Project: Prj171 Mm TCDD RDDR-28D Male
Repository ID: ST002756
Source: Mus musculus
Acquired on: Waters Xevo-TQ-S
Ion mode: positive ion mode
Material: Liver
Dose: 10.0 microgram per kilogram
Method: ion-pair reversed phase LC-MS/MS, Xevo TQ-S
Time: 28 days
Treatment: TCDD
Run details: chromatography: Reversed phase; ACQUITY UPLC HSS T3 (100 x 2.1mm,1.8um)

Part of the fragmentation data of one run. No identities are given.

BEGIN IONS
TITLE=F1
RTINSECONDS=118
150.100 100
194.000 14
END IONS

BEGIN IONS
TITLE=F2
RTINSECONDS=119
150.100 100
194.000 19
END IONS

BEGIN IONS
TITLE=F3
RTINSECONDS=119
150.100 100
194.000 17
END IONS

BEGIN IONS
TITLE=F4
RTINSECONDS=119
150.100 100
194.000 16
END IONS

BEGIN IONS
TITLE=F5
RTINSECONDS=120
150.100 100
156.100 2
194.000 24
END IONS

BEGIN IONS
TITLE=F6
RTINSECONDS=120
150.100 100
156.100 3
194.000 12
END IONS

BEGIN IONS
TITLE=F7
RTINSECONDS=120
150.100 100
156.100 4
194.000 17
END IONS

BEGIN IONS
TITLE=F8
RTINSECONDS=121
150.100 100
194.000 21
END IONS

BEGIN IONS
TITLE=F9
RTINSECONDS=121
150.100 100
156.100 3
194.000 23
END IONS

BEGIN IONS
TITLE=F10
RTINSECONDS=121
150.100 100
156.100 4
194.000 24
END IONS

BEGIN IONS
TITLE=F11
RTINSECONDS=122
150.100 100
156.100 5
194.000 30
END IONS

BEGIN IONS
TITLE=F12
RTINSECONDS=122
150.100 100
194.000 24
END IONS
